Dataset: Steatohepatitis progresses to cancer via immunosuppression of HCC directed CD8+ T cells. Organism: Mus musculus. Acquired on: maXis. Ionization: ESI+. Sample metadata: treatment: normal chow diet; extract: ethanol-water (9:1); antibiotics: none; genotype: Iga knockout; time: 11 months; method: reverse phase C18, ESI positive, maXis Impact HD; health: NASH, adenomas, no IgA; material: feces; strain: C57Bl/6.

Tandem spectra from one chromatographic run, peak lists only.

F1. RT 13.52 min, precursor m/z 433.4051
91.9802 = 7%, 93.0701 = 4%, 99.1167 = 5%, 111.0430 = 6%, 158.9626 = 3%, 160.0327 = 4%, 164.9987 = 4%, 165.0943 = 7%, 168.0698 = 7%, 175.0049 = 5%, 226.9523 = 6%, 228.9523 = 3%, 239.9825 = 7%, 265.1391 = 6%, 294.9632 = 5%, 336.1138 = 5%, 365.1544 = 5%, 414.7641 = 5%, 422.7910 = 9%, 431.2960 = 12%, 433.4071 = 100%

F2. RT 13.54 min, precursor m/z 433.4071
90.9756 = 4%, 123.1177 = 9%, 164.0855 = 6%, 165.0885 = 10%, 169.0161 = 7%, 173.1279 = 11%, 184.0834 = 7%, 201.1313 = 9%, 206.8885 = 7%, 209.0867 = 6%, 226.9519 = 16%, 230.0088 = 10%, 231.1695 = 6%, 269.0574 = 7%, 349.0140 = 12%, 366.9922 = 8%, 373.2384 = 7%, 387.2541 = 7%, 425.3237 = 6%, 426.3094 = 6%, 430.3814 = 10%, 431.0173 = 6%, 431.2243 = 6%, 431.3931 = 7%, 431.4510 = 6%, 433.4069 = 100%

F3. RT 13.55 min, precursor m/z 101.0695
100.0737 = 11%, 100.8534 = 4%, 101.0336 = 4%, 101.0685 = 100%

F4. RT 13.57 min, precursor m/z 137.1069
104.9371 = 7%, 137.1058 = 100%

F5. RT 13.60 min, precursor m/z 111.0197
88.0004 = 36%, 97.0065 = 36%, 97.1251 = 35%, 99.9945 = 33%, 100.0145 = 100%, 106.0158 = 24%

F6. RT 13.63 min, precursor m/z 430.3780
83.0783 = 19%, 119.0810 = 17%, 123.1201 = 15%, 137.1322 = 11%, 150.0964 = 18%, 153.1646 = 9%, 163.1110 = 9%, 163.1458 = 15%, 164.0822 = 29%, 165.0901 = 100%, 166.0995 = 17%, 172.0863 = 11%, 174.0864 = 15%, 187.1148 = 16%, 193.1198 = 11%, 200.0634 = 17%, 205.1268 = 10%, 296.8636 = 16%, 301.1807 = 10%, 303.2293 = 11%, 311.2870 = 18%, 373.2054 = 13%, 411.3634 = 17%, 427.2947 = 11%, 427.3373 = 17%, 428.2371 = 17%, 428.3773 = 10%, 430.3757 = 48%

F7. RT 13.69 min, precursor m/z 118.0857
100.0734 = 11%, 118.0856 = 100%

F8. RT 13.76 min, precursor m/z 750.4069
317.0341 = 2%, 331.1497 = 4%, 471.1560 = 2%, 631.4249 = 3%, 653.3083 = 3%, 693.3484 = 11%, 694.3575 = 2%, 695.3418 = 6%, 696.3496 = 3%, 709.3123 = 4%, 709.3784 = 100%, 710.3839 = 52%, 711.3762 = 47%, 712.3828 = 16%, 713.3858 = 4%, 746.1818 = 2%, 746.8567 = 3%, 747.4953 = 5%, 747.5632 = 2%, 748.6079 = 3%, 750.4091 = 3%

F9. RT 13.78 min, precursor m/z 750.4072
191.1484 = 2%, 333.0646 = 2%, 437.2203 = 2%, 521.2186 = 3%, 693.3461 = 5%, 694.3389 = 2%, 695.3513 = 5%, 709.3793 = 100%, 710.3853 = 37%, 711.3796 = 47%, 712.3777 = 12%, 713.3850 = 4%, 725.8315 = 3%, 747.4839 = 2%, 747.5621 = 2%, 750.4091 = 4%

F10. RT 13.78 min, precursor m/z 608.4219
102.0545 = 4%, 200.1148 = 5%, 226.9527 = 2%, 227.9176 = 2%, 238.2578 = 3%, 243.2140 = 3%, 250.1279 = 2%, 267.2852 = 3%, 298.9283 = 2%, 299.3074 = 3%, 304.2310 = 3%, 310.3427 = 3%, 370.2304 = 2%, 420.2577 = 2%, 433.0535 = 3%, 460.2689 = 2%, 504.2214 = 3%, 528.9543 = 3%, 592.6255 = 3%, 596.9863 = 3%, 605.2156 = 2%, 605.4294 = 3%, 605.4719 = 2%, 605.5136 = 8%, 606.3769 = 3%, 606.5537 = 2%, 606.6301 = 3%, 608.4228 = 100%

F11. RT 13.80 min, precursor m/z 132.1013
86.0134 = 10%, 86.0941 = 100%, 90.9753 = 8%, 111.0179 = 28%, 121.9659 = 34%, 123.9630 = 7%, 132.1044 = 66%

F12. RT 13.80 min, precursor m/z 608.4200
84.0873 = 3%, 97.0611 = 4%, 142.9398 = 5%, 161.1289 = 4%, 282.2801 = 3%, 301.2058 = 3%, 310.3090 = 5%, 327.0617 = 3%, 341.0638 = 4%, 349.2330 = 6%, 419.3671 = 3%, 435.1958 = 3%, 462.3192 = 3%, 463.4294 = 3%, 471.3886 = 3%, 492.5353 = 3%, 539.2867 = 3%, 539.4647 = 4%, 560.4395 = 4%, 585.5403 = 3%, 586.5359 = 3%, 588.6125 = 5%, 605.4153 = 6%, 605.4835 = 3%, 606.2676 = 7%, 606.3903 = 4%, 606.4349 = 6%, 608.4206 = 100%
